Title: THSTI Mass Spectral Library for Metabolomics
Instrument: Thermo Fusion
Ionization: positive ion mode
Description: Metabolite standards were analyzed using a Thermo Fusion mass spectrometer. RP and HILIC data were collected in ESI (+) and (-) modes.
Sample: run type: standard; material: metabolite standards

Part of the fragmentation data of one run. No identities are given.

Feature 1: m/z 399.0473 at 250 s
m/z: 268.9842 Int.: 100
m/z: 224.9945 Int.: 99
m/z: 126.9860 Int.: 8
m/z: 389.2265 Int.: 8
m/z: 232.7661 Int.: 7
m/z: 284.2932 Int.: 6
m/z: 150.9610 Int.: 6
m/z: 179.8234 Int.: 6
m/z: 142.8853 Int.: 6
m/z: 182.1392 Int.: 6

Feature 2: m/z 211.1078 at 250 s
m/z: 134.0612 Int.: 100
m/z: 152.0709 Int.: 98
m/z: 121.9689 Int.: 10
m/z: 194.0980 Int.: 10

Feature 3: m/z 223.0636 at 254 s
m/z: 209.0127 Int.: 100
m/z: 176.0183 Int.: 33
m/z: 159.1644 Int.: 33
m/z: 57.9822 Int.: 32
m/z: 55.8939 Int.: 32
m/z: 114.9457 Int.: 30
m/z: 160.9423 Int.: 29
m/z: 121.9407 Int.: 28
m/z: 152.1120 Int.: 27
m/z: 60.0016 Int.: 26

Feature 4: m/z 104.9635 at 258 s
m/z: 91.0576 Int.: 100
m/z: 95.0162 Int.: 18
m/z: 96.9954 Int.: 18
m/z: 81.0006 Int.: 17
m/z: 95.0498 Int.: 10
m/z: 93.0372 Int.: 8

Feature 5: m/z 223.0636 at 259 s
m/z: 209.0123 Int.: 100
m/z: 56.0394 Int.: 61
m/z: 74.0847 Int.: 55
m/z: 141.8208 Int.: 55

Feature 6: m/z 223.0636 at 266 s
m/z: 173.5195 Int.: 100
m/z: 173.5289 Int.: 29
m/z: 60.6872 Int.: 11
m/z: 150.5334 Int.: 11
m/z: 150.9689 Int.: 10
m/z: 51.3107 Int.: 10
m/z: 139.4735 Int.: 10
m/z: 149.0895 Int.: 9
m/z: 99.5225 Int.: 9
m/z: 122.4868 Int.: 8

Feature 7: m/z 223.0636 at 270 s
m/z: 209.0131 Int.: 100
m/z: 101.8715 Int.: 92
m/z: 84.0048 Int.: 83
m/z: 117.1019 Int.: 81
m/z: 116.0468 Int.: 72
m/z: 183.7825 Int.: 72

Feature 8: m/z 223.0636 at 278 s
m/z: 173.5266 Int.: 100
m/z: 173.5170 Int.: 48
m/z: 209.0135 Int.: 17
m/z: 53.8007 Int.: 17
m/z: 53.8371 Int.: 14
m/z: 75.6114 Int.: 12
m/z: 214.5797 Int.: 12
m/z: 52.4895 Int.: 12
m/z: 75.0004 Int.: 12
m/z: 60.7898 Int.: 11

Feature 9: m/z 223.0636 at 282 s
m/z: 173.5191 Int.: 100
m/z: 173.5270 Int.: 72
m/z: 114.3805 Int.: 39
m/z: 123.5309 Int.: 38
m/z: 77.6083 Int.: 37
m/z: 166.0767 Int.: 36
m/z: 69.1721 Int.: 34
m/z: 66.1036 Int.: 34
m/z: 67.8066 Int.: 34
m/z: 117.3794 Int.: 33

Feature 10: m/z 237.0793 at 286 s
m/z: 223.0658 Int.: 100
m/z: 91.0580 Int.: 34
m/z: 237.0812 Int.: 21
m/z: 124.9874 Int.: 20
m/z: 104.1235 Int.: 19

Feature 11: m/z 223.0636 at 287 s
m/z: 209.0137 Int.: 100
m/z: 57.0609 Int.: 74
m/z: 62.9477 Int.: 73
m/z: 196.0109 Int.: 71
m/z: 99.8880 Int.: 68
m/z: 55.8910 Int.: 64

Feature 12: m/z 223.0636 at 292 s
m/z: 173.5255 Int.: 100
m/z: 209.0124 Int.: 85
m/z: 51.8836 Int.: 51
m/z: 77.8371 Int.: 49
m/z: 52.4570 Int.: 49
m/z: 112.6676 Int.: 44

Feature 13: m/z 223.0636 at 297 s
m/z: 173.5266 Int.: 100
m/z: 173.5187 Int.: 89
m/z: 187.0352 Int.: 65
m/z: 195.5384 Int.: 49
m/z: 168.7260 Int.: 49
m/z: 188.2540 Int.: 47
m/z: 85.2530 Int.: 46
m/z: 59.7913 Int.: 46
m/z: 119.7372 Int.: 46
m/z: 120.3024 Int.: 44

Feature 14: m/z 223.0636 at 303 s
m/z: 209.0137 Int.: 100
m/z: 205.8671 Int.: 98
m/z: 52.0454 Int.: 94
m/z: 55.9553 Int.: 94
m/z: 96.9735 Int.: 91
m/z: 70.9757 Int.: 87
m/z: 90.1156 Int.: 83
m/z: 50.9732 Int.: 77

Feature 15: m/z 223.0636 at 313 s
m/z: 209.0129 Int.: 100
m/z: 169.9978 Int.: 66
m/z: 55.9559 Int.: 63
m/z: 50.9726 Int.: 58

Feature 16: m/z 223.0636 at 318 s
m/z: 209.0130 Int.: 100
m/z: 131.1019 Int.: 69
m/z: 83.8849 Int.: 66
m/z: 89.9157 Int.: 66

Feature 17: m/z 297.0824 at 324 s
m/z: 283.0324 Int.: 100
m/z: 267.0011 Int.: 29
m/z: 281.0533 Int.: 23
m/z: 84.0794 Int.: 20
m/z: 214.2065 Int.: 20
m/z: 80.9427 Int.: 20

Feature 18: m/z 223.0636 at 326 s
m/z: 209.0131 Int.: 100
m/z: 71.0074 Int.: 73
m/z: 106.0489 Int.: 70
m/z: 58.0367 Int.: 65

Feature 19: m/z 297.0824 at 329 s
m/z: 283.0324 Int.: 100
m/z: 91.0582 Int.: 33
m/z: 266.9995 Int.: 26
m/z: 274.9999 Int.: 22
m/z: 113.8866 Int.: 22
m/z: 202.7848 Int.: 21
m/z: 67.9639 Int.: 19

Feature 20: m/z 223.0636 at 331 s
m/z: 142.8504 Int.: 100
m/z: 208.1391 Int.: 100
m/z: 174.9323 Int.: 100
m/z: 181.8256 Int.: 92

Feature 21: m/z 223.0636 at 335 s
m/z: 50.0398 Int.: 100
m/z: 106.9062 Int.: 87
m/z: 201.7718 Int.: 80
m/z: 54.0854 Int.: 72

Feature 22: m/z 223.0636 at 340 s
m/z: 209.0133 Int.: 100
m/z: 159.0536 Int.: 82
m/z: 63.0708 Int.: 78
m/z: 56.0200 Int.: 74

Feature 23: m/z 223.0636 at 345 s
m/z: 173.5253 Int.: 100
m/z: 173.5182 Int.: 36
m/z: 56.8694 Int.: 31
m/z: 91.9899 Int.: 29
m/z: 103.6974 Int.: 29
m/z: 77.4444 Int.: 29
m/z: 80.8925 Int.: 28
m/z: 73.2462 Int.: 28
m/z: 104.7107 Int.: 26
m/z: 66.8744 Int.: 26

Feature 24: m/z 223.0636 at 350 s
m/z: 210.0585 Int.: 100
m/z: 184.1758 Int.: 99
m/z: 154.1751 Int.: 97
m/z: 62.0589 Int.: 83
m/z: 158.9680 Int.: 79
m/z: 125.1458 Int.: 76

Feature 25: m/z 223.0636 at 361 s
m/z: 84.9603 Int.: 100
m/z: 136.0605 Int.: 72
m/z: 136.8516 Int.: 64
m/z: 53.9583 Int.: 62
m/z: 71.9936 Int.: 61

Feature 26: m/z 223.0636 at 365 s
m/z: 173.5227 Int.: 100
m/z: 51.4412 Int.: 10
m/z: 73.2396 Int.: 9
m/z: 53.0393 Int.: 9
m/z: 147.5954 Int.: 9
m/z: 61.9570 Int.: 9
m/z: 53.8047 Int.: 9
m/z: 158.7393 Int.: 9
m/z: 72.5021 Int.: 8
m/z: 53.9465 Int.: 8

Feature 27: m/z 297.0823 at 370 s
m/z: 283.0325 Int.: 100
m/z: 267.0002 Int.: 28
m/z: 78.0096 Int.: 18
m/z: 123.9328 Int.: 18
m/z: 138.9693 Int.: 17

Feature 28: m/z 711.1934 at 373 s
m/z: 263.0340 Int.: 100
m/z: 281.0447 Int.: 98
m/z: 207.0779 Int.: 21
m/z: 469.1051 Int.: 7
m/z: 487.1176 Int.: 6
m/z: 657.1352 Int.: 5
m/z: 507.3470 Int.: 5
m/z: 191.8450 Int.: 5
m/z: 441.9546 Int.: 4
m/z: 176.8041 Int.: 4

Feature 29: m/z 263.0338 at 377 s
m/z: 263.0362 Int.: 100
m/z: 245.0249 Int.: 73
m/z: 84.9604 Int.: 20
m/z: 123.8653 Int.: 18
m/z: 94.0096 Int.: 16

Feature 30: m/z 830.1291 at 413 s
m/z: 483.0704 Int.: 100
m/z: 50.9035 Int.: 21
m/z: 64.0002 Int.: 21
m/z: 131.1270 Int.: 21
m/z: 692.2838 Int.: 20
m/z: 56.9501 Int.: 20
m/z: 509.8924 Int.: 20
m/z: 465.9920 Int.: 19
m/z: 139.8782 Int.: 17
m/z: 236.0837 Int.: 16
